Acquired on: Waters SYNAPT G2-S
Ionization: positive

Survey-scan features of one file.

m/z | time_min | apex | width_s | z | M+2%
207.098 | 3.65 | 3.7e2 | 36 | - | -
308.865 | 3.65 | 3.3e2 | 44 | - | -
248.905 | 3.65 | 2.7e2 | 40 | - | -
124.087 | 3.65 | 2.7e2 | 48 | - | -
263.905 | 3.65 | 2.6e2 | 25 | - | -
100.932 | 3.65 | 1.8e2 | 84 | - | -
755.363 | 3.70 | 8.1e2 | 44 | - | -
755.619 | 3.70 | 7.0e2 | 31 | - | -
755.874 | 3.70 | 6.7e2 | 28 | - | -
279.865 | 3.70 | 6.3e2 | 20 | - | -
185.930 | 3.70 | 2.3e2 | 36 | - | -
115.979 | 3.70 | 2.1e2 | 61 | - | -
135.992 | 3.78 | 6.6e2 | 176 | - | -
241.886 | 3.78 | 4.8e2 | 20 | - | -
365.108 | 3.78 | 3.8e2 | 33 | - | -
287.918 | 3.78 | 3.7e2 | 44 | - | -
108.962 | 3.78 | 3.1e2 | 52 | - | -
308.870 | 3.78 | 2.7e2 | 89 | - | -
279.157 | 3.78 | 2.2e2 | 40 | - | -
225.110 | 3.78 | 2.1e2 | 31 | - | -
391.228 | 3.78 | 1.9e2 | 44 | - | -
361.219 | 3.78 | 1.5e2 | 15 | - | -
166.959 | 3.84 | 3.9e2 | 247 | - | -
310.939 | 3.84 | 3.3e2 | 140 | - | -
261.130 | 3.84 | 2.9e2 | 28 | - | -
317.193 | 3.84 | 2.1e2 | 28 | - | -
755.859 | 3.84 | 2.1e2 | 33 | - | -
220.923 | 3.84 | 1.7e2 | 56 | - | -
257.137 | 3.90 | 6.6e2 | 23 | - | -
234.942 | 3.90 | 3.9e2 | 36 | - | -
250.955 | 3.90 | 3.8e2 | 69 | - | -
140.995 | 3.90 | 3.7e2 | 25 | - | -
169.933 | 3.90 | 3.4e2 | 176 | - | -
429.240 | 3.90 | 2.3e2 | 44 | - | -
109.970 | 3.90 | 2.2e2 | 84 | - | -
445.803 | 3.90 | 2.0e2 | 23 | - | -
199.945 | 3.90 | 1.7e2 | 71 | - | -
167.992 | 3.90 | 1.4e2 | 25 | - | -
118.066 | 3.98 | 3.1e2 | 61 | - | -
143.981 | 3.98 | 3.1e2 | 23 | - | -
216.933 | 3.98 | 3.0e2 | 48 | - | -
313.882 | 3.98 | 3.0e2 | 96 | - | -
228.887 | 3.98 | 2.9e2 | 49 | - | -
220.935 | 3.98 | 2.9e2 | 100 | - | -
435.254 | 3.98 | 2.9e2 | 25 | - | -
142.989 | 3.98 | 2.8e2 | 51 | - | -
225.911 | 3.98 | 2.2e2 | 145 | - | -
201.928 | 3.98 | 2.2e2 | 33 | - | -
186.955 | 3.98 | 1.8e2 | 28 | - | -
238.936 | 3.98 | 1.8e2 | 28 | - | -
194.926 | 3.98 | 1.3e2 | 33 | - | -
270.906 | 4.03 | 6.4e2 | 40 | - | -
291.859 | 4.03 | 5.1e2 | 52 | - | -
251.907 | 4.03 | 3.4e2 | 77 | - | -
144.992 | 4.03 | 3.2e2 | 28 | - | -
385.845 | 4.03 | 3.1e2 | 36 | - | -
303.885 | 4.03 | 2.6e2 | 28 | - | -
165.922 | 4.03 | 2.4e2 | 100 | - | -
178.122 | 4.03 | 2.0e2 | 41 | - | -
104.009 | 4.03 | 1.4e2 | 25 | - | -
192.930 | 4.11 | 6.8e2 | 28 | - | -
279.095 | 4.11 | 5.7e2 | 33 | - | -
210.939 | 4.11 | 4.0e2 | 68 | - | -
177.902 | 4.11 | 3.9e2 | 51 | - | -
288.862 | 4.11 | 3.4e2 | 61 | - | -
193.947 | 4.11 | 3.3e2 | 40 | - | -
280.096 | 4.11 | 3.1e2 | 53 | - | -
126.961 | 4.11 | 1.6e2 | 23 | - | -
348.889 | 4.11 | 1.5e2 | 36 | - | -
241.069 | 4.17 | 1.4e3 | 16 | - | -
237.939 | 4.17 | 5.2e2 | 99 | - | -
219.928 | 4.17 | 4.5e2 | 64 | - | -
265.141 | 4.17 | 3.6e2 | 53 | - | -
317.855 | 4.17 | 2.5e2 | 21 | - | -
252.898 | 4.17 | 2.3e2 | 28 | - | -
132.954 | 4.17 | 2.2e2 | 36 | - | -
158.004 | 4.17 | 1.7e2 | 25 | - | -
216.942 | 4.17 | 1.3e2 | 31 | - | -
207.986 | 4.25 | 2.3e2 | 84 | - | -
295.869 | 4.25 | 2.0e2 | 40 | - | -
179.107 | 4.25 | 2.0e2 | 77 | - | -
142.985 | 4.25 | 2.0e2 | 68 | - | -
131.951 | 4.31 | 7.4e2 | 153 | - | -
414.269 | 4.31 | 5.8e2 | 252 | - | -
249.111 | 4.31 | 5.0e2 | 20 | - | -
127.979 | 4.31 | 2.8e2 | 59 | - | -
110.960 | 4.31 | 2.7e2 | 84 | - | -
239.958 | 4.31 | 2.4e2 | 33 | - | -
143.970 | 4.31 | 1.2e2 | 28 | - | -
286.050 | 4.36 | 7.1e2 | 33 | - | -
184.018 | 4.36 | 3.2e2 | 20 | - | -
237.108 | 4.36 | 2.2e2 | 31 | - | -
193.951 | 4.36 | 2.0e2 | 28 | - | -
116.962 | 4.36 | 1.9e2 | 40 | - | -
115.940 | 4.36 | 1.9e2 | 41 | - | -
313.163 | 4.44 | 1.6e3 | 25 | - | -
171.100 | 4.44 | 7.8e2 | 33 | - | -
180.033 | 4.44 | 7.1e2 | 15 | - | -
302.054 | 4.44 | 5.6e2 | 12 | - | -
182.057 | 4.44 | 4.3e2 | 36 | - | -
